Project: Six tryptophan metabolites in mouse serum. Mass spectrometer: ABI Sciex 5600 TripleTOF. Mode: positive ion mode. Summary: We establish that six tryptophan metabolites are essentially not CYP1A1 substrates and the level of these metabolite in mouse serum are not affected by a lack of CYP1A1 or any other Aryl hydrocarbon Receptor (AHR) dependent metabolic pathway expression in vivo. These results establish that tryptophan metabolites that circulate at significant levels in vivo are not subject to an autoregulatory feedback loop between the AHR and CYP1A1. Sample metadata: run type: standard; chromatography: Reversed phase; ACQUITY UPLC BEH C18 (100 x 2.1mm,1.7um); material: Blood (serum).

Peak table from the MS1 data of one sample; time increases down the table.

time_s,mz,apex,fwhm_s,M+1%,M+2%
955,433.253,1.1e3,100,-,-
955,825.053,9.6e2,33,-,-
955,363.310,8.7e2,14,-,-
955,835.029,7.0e2,33,-,-
955,768.539,5.8e2,14,-,-
955,717.529,5.8e2,12,-,-
958,906.492,8.3e2,40,-,-
958,853.607,8.3e2,62,-,-
958,762.509,8.1e2,33,-,-
958,823.603,6.9e2,31,-,-
958,386.171,6.8e2,52,-,-
958,877.524,6.7e2,24,-,-
958,806.481,5.1e2,17,-,-
960,898.576,1.1e3,24,-,-
960,914.550,9.9e2,10,-,-
960,400.773,9.0e2,100,-,-
960,837.554,8.3e2,43,-,-
960,888.515,7.7e2,12,-,-
960,447.268,6.0e2,45,-,-
960,412.767,5.9e2,17,-,-
960,692.554,4.2e2,29,-,-
962,870.540,1.2e3,19,-,-
962,818.058,1.2e3,55,-,-
962,408.249,1.2e3,12,-,-
962,864.522,1.2e3,21,-,-
962,777.552,9.8e2,26,-,-
962,817.058,9.8e2,26,-,-
962,599.502,7.6e2,36,-,-
962,804.997,7.6e2,40,-,-
962,867.556,7.4e2,19,-,-
962,845.604,7.0e2,19,-,-
965,928.481,9.7e2,36,-,-
965,816.057,9.5e2,59,-,-
965,392.783,8.1e2,105,-,-
965,422.253,6.4e2,29,-,-
967,807.064,1.2e3,62,-,-
967,387.163,8.5e2,83,-,-
967,805.063,8.4e2,29,-,-
967,664.454,8.0e2,17,-,-
967,758.193,7.6e2,10,-,-
967,430.248,4.9e2,48,-,-
967,313.905,4.7e2,26,-,-
969,896.544,1.2e3,29,-,-
969,415.777,9.9e2,86,-,-
969,837.541,7.5e2,26,-,-
969,779.548,7.2e2,24,-,-
969,430.749,7.2e2,45,-,-
972,331.209,5.9e2,36,-,-
972,482.402,5.0e2,43,-,-
974,894.611,1.2e3,29,-,-
974,815.553,1.1e3,31,-,-
974,902.518,6.9e2,14,-,-
974,436.253,6.7e2,52,-,-
974,765.529,6.6e2,21,-,-
974,505.345,6.5e2,31,-,-
974,429.319,6.3e2,12,-,-
977,887.516,1.1e3,24,-,-
977,780.067,1.1e3,55,-,-
977,859.583,7.0e2,12,-,-
977,380.208,6.7e2,17,-,-
979,866.536,1.1e3,21,-,-
979,786.534,1.0e3,45,-,-
979,813.606,9.3e2,55,-,-
979,908.499,6.7e2,17,-,-
979,386.760,5.4e2,21,-,-
979,485.234,4.2e2,24,-,-
981,827.602,1.1e3,33,-,-
981,827.050,9.7e2,105,-,-
981,480.277,8.0e2,12,-,-
984,894.599,1.1e3,10,-,-
984,407.257,1.1e3,12,-,-
984,809.076,1.1e3,59,-,-
984,124.086,1.1e3,221,-,-
984,880.475,7.8e2,31,-,-
984,690.471,6.2e2,12,-,-
984,850.463,5.5e2,19,-,-
984,273.166,5.0e2,21,-,-
986,800.038,1.0e3,26,-,-
986,431.255,7.8e2,48,-,-
988,792.050,1.0e3,33,-,-
988,361.273,7.9e2,57,-,-
988,424.774,7.3e2,26,-,-
988,791.050,7.1e2,33,-,-
988,775.537,7.0e2,17,-,-
991,814.048,1.2e3,26,-,-
991,650.438,1.2e3,48,-,-
991,803.558,9.6e2,12,112,-
991,883.489,8.9e2,48,-,-
991,353.157,7.2e2,100,-,-
991,583.328,6.5e2,21,-,-
993,829.058,1.2e3,48,-,-
993,791.059,1.2e3,17,-,-
993,890.517,1.0e3,17,-,-
993,833.522,9.5e2,21,-,-
993,764.513,9.4e2,17,-,-
993,850.478,8.9e2,14,-,-
996,775.594,1.2e3,48,-,-
996,404.281,1.2e3,76,-,-
996,868.532,8.1e2,93,-,-
996,100.956,4.6e2,40,-,-
